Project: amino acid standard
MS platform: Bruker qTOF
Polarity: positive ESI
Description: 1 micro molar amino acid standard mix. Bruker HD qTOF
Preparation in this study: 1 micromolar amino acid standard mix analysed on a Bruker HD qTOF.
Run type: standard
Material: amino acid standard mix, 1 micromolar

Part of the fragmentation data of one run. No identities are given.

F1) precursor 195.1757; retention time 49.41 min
m/e,rel. int.
105.937,21
119.952,4
123.947,20
131.953,5
136.956,8
149.964,20
167.026,8
167.975,100
177.167,10
181.990,22

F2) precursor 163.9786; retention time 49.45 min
m/e,rel. int.
105.036,49
119.021,79
120.104,41
122.098,77
129.057,69
135.958,40
137.032,100
145.068,41
147.046,58
147.078,42

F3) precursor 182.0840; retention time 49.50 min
m/e,rel. int.
105.035,35
105.936,24
119.051,28
123.046,52
123.947,26
136.078,99
147.046,19
165.009,19
165.057,30
167.976,100

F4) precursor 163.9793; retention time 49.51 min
m/e,rel. int.
105.035,86
117.072,51
119.021,72
120.103,52
122.099,90
129.058,64
137.032,100
145.067,65
147.047,90
147.075,43

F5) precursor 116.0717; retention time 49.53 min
m/e,rel. int.
97.067,1
99.046,1
100.079,1
100.115,1
100.998,1
116.073,100

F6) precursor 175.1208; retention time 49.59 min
m/e,rel. int.
111.047,30
114.093,15
115.077,44
116.072,66
130.099,38
143.073,13
144.069,22
158.096,22
160.961,16
175.121,100

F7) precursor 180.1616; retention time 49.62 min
m/e,rel. int.
105.035,74
116.988,55
123.046,46
134.999,69
139.020,40
149.026,67
153.010,100
163.042,38
163.078,95
163.136,49

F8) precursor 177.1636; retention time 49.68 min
m/e,rel. int.
107.087,30
115.077,31
121.103,73
129.057,56
143.072,29
149.025,100
161.085,30
163.049,42
167.026,43
177.167,88

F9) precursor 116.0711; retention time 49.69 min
m/e,rel. int.
97.065,1
97.086,1
98.079,1
99.046,1
99.091,1
100.076,1
100.995,1
116.073,100

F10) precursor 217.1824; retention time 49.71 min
m/e,rel. int.
111.046,9
111.119,100
129.072,20
129.129,23
151.078,12
155.072,15
169.088,12
170.982,11
173.084,18
183.105,19

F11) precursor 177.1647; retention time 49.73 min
m/e,rel. int.
115.078,28
121.103,51
129.057,47
143.072,29
149.025,100
159.083,29
161.084,29
163.048,45
167.026,40
177.167,51

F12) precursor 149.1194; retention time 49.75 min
m/e,rel. int.
103.056,23
105.035,42
115.041,22
115.077,17
116.073,38
116.988,21
131.051,100
131.087,19
132.104,82
134.999,21
